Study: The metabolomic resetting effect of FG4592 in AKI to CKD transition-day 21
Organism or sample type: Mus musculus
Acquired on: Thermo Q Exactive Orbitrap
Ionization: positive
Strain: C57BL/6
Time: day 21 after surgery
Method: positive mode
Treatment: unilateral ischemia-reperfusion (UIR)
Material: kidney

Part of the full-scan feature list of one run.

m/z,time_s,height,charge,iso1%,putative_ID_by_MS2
110.0,70,3.0e7,1,1,
100.0,70,2.0e7,1,9,
129.0,70,1.6e7,1,8,
169.0,70,1.5e7,1,15,
118.0,70,7.0e6,1,7,
95.0,70,4.9e6,-,-,
124.0,70,3.7e6,1,3,
151.0,72,1.4e8,1,0,
128.0,72,1.3e8,1,3,
110.0,72,3.3e7,1,2,
123.0,72,3.1e7,1,13,
146.0,72,2.5e7,1,1,
100.0,72,2.2e7,1,8,
169.0,72,1.7e7,1,13,
129.0,72,1.6e7,1,8,
152.0,72,1.6e7,1,2,
141.1,72,1.1e7,1,2,
265.0,72,9.4e6,-,-,
90.5,72,8.7e6,-,-,
126.0,72,8.4e6,1,12,
219.0,72,8.3e6,1,22,
118.0,72,7.7e6,1,6,
167.0,72,5.8e6,1,6,
152.0,72,5.8e6,1,7,
244.0,72,5.6e6,1,12,
243.0,72,5.2e6,1,10,
99.5,72,5.1e6,-,-,
95.0,72,5.0e6,-,-,
83.5,72,4.3e6,-,-,
94.5,72,4.3e6,-,-,
192.1,72,4.3e6,1,8,
111.0,72,4.2e6,1,7,
151.0,73,9.2e7,1,0,
94.0,73,2.3e7,1,1,
144.0,73,7.0e6,-,-,
105.0,73,6.7e6,-,-,
219.0,73,4.2e6,-,-,
280.2,73,3.7e6,1,17,
100.1,74,3.4e7,1,5,
147.1,74,7.2e6,1,7,
157.2,74,5.3e6,1,9,
130.1,76,6.7e7,1,8,
239.2,76,9.0e6,-,-,C11H19N4O2+
128.0,76,7.5e6,1,13,
118.1,76,5.2e6,1,9,
147.1,77,1.5e8,1,3,
133.1,77,2.6e7,-,-,
116.1,77,1.5e7,1,5,
295.1,77,5.0e6,-,-,C11H23N2O7+
191.1,78,1.3e7,1,3,
169.1,78,9.6e6,1,7,
207.1,78,8.0e6,1,10,
175.1,78,5.5e6,-,-,
242.9,80,2.3e7,-,-,
301.1,80,1.6e7,1,17,
317.1,80,1.6e7,1,10,
227.0,80,1.5e7,1,4,
175.1,80,1.4e7,-,-,
130.1,80,1.3e7,-,-,
91.0,80,8.7e6,-,-,
274.9,80,7.2e6,-,-,
239.1,80,6.5e6,1,11,
191.1,80,5.4e6,1,7,
122.1,80,4.3e6,1,7,
378.9,80,4.2e6,-,-,
258.9,81,2.3e7,1,3,
190.9,81,7.0e6,-,-,
394.9,81,6.5e6,-,-,
235.1,81,5.2e6,-,-,
326.9,81,5.2e6,-,-,
174.9,81,5.1e6,-,-,
107.0,81,4.6e6,-,-,
159.0,81,4.2e6,-,-,
124.9,81,4.0e6,-,-,
156.1,83,1.7e7,1,6,C6H9N3O2 [M+H]+
122.9,83,9.0e6,1,10,
197.1,83,6.8e6,1,16,Arginine; C6H14N4O2 [M+Na]+
213.1,83,6.1e6,-,-,
219.1,83,4.2e6,-,-,
175.1,84,1.2e8,1,3,
224.1,84,3.0e7,1,8,C8H18NO6+
241.0,84,2.8e7,-,-,Cystine; C6H12N2O4S2 [M+H]+
100.1,84,2.0e7,1,7,
142.0,84,1.7e7,1,2,
133.1,84,1.6e7,1,4,
279.2,84,1.5e7,-,-,
337.2,84,9.5e6,-,-,C12H25N4O7+
192.1,84,7.7e6,1,12,C8H18NO4+
164.0,84,5.4e6,-,-,
184.1,85,1.1e8,1,10,Phosphocholine; C5H15NO4P [M]+
106.0,85,9.9e7,1,1,
147.1,85,5.8e7,1,16,Glutamine; C5H10N2O3 [M+H]+
133.1,85,4.7e7,1,1,
130.0,85,4.5e7,1,17,
105.1,85,2.2e7,-,-,
142.0,85,2.0e7,1,1,
90.1,85,1.6e7,-,-,
203.1,85,6.0e6,-,-,
184.1,86,2.1e8,1,5,Phosphocholine; C5H15NO4P [M]+
90.1,86,1.0e8,1,5,
134.0,86,8.5e7,1,2,C4H8NO4+
220.1,86,3.8e7,1,10,C8H14NO6+
100.1,86,2.3e7,1,6,
279.2,86,1.7e7,1,19,
88.0,86,9.4e6,-,-,
116.0,86,7.8e6,-,-,
259.1,86,7.1e6,-,-,
265.1,86,5.5e6,-,-,C12H17N4OS+
189.1,86,5.4e6,-,-,C7H17N4O2+
272.1,86,3.8e6,-,-,C8H19NO7P+
202.0,86,3.7e6,1,6,
104.1,87,2.1e8,1,5,
147.1,87,1.6e8,1,6,Glutamine; C5H10N2O3 [M+H]+
126.0,87,7.1e7,1,4,C2H7NO3S [M+H]+
120.1,87,6.8e7,1,6,
148.1,87,4.4e7,-,-,
238.1,87,1.9e7,1,10,C8H16NO7+
291.1,87,1.3e7,-,-,Argininosuccinic acid; C10H18N4O6 [M+H]+
251.0,87,1.0e7,-,-,
160.1,87,7.7e6,1,9,
250.1,87,7.1e6,-,-,
215.1,87,6.3e6,1,11,
202.1,87,3.7e6,1,6,C8H12NO5+
130.0,88,1.6e8,1,3,
162.1,88,1.2e8,1,13,C7H16NO3+
120.1,88,9.1e7,1,5,C4H10NO3+
147.1,88,7.3e7,1,13,Glutamine; C5H10N2O3 [M+H]+
104.1,88,6.0e7,1,2,
187.1,88,5.2e7,-,-,C8H15N2O3+
102.1,88,2.5e7,1,5,
174.1,88,2.2e7,1,8,C8H16NO3+
118.1,88,2.1e7,1,4,
258.1,88,2.0e7,-,-,C8H21NO6P+
144.1,88,2.0e7,1,7,C7H14NO2+
288.1,88,1.4e7,1,9,C8H18NO8S+
159.1,88,1.0e7,1,7,
131.1,88,8.7e6,1,12,
87.0,88,7.0e6,1,3,
295.1,88,6.8e6,-,-,C10H19N2O8+
86.1,88,6.2e6,1,14,
296.1,88,4.6e6,1,8,
190.1,88,4.1e6,-,-,
273.1,88,4.1e6,-,-,
99.0,89,4.4e7,-,-,
104.1,89,2.6e7,-,-,
435.1,89,1.6e7,-,-,
288.1,89,1.4e7,1,9,C8H18NO8S+
270.1,89,1.3e7,1,8,
90.1,89,1.2e7,-,-,
234.1,89,1.0e7,-,-,C9H16NO6+
176.1,89,9.4e6,-,-,
309.1,89,8.4e6,1,11,C11H21N2O8+
252.1,89,7.2e6,1,11,C9H18NO7+
84.0,89,6.2e6,1,8,
302.1,89,4.6e6,1,10,C8H16NO9S+
148.1,91,1.5e8,1,11,
130.0,91,5.1e7,1,10,
99.0,91,4.7e7,-,-,
118.1,91,8.2e6,1,10,
113.0,91,7.6e6,-,-,
160.1,91,6.0e6,-,-,C7H14NO3+
145.0,91,4.5e6,1,8,C6H9O4+
235.2,92,2.8e7,-,-,C10H23N2O4+
119.1,92,1.4e7,-,-,
261.2,92,4.6e6,-,-,
114.1,92,4.5e6,1,6,
100.1,93,3.7e7,1,5,
99.0,93,2.7e7,-,-,
310.1,93,2.1e7,1,11,
279.2,93,1.9e7,-,-,
113.0,93,1.4e7,1,14,
145.1,93,5.9e6,-,-,
282.1,93,5.7e6,-,-,C10H20NO8+
292.1,93,5.4e6,1,15,C11H18NO8+
176.1,93,4.7e6,-,-,
127.0,93,3.9e6,1,10,
118.1,95,4.7e7,1,2,
196.1,95,1.9e7,1,7,C6H14NO4S+
249.2,95,8.8e6,-,-,
266.1,95,5.3e6,1,10,C10H20NO7+
203.1,96,3.8e7,1,9,
146.1,96,3.8e7,1,8,C7H16NO2+
236.1,96,3.7e7,1,3,C10H22NO5+
99.0,96,1.8e7,-,-,
149.0,96,1.7e7,1,2,
138.1,96,1.1e7,1,7,
263.2,96,7.1e6,1,7,
179.0,96,7.0e6,1,6,
133.1,96,6.8e6,1,6,
324.1,96,6.7e6,1,9,C11H18NO10+
263.1,96,4.5e6,1,11,
237.2,96,3.8e6,-,-,
132.1,97,3.4e8,1,1,C4H10N3O2+
117.1,97,3.7e7,1,8,
120.1,97,2.1e7,1,5,
192.1,97,1.1e7,-,-,
138.1,97,8.5e6,1,9,
251.2,97,5.3e6,-,-,
143.1,99,2.1e7,-,-,
162.1,99,2.0e7,1,5,
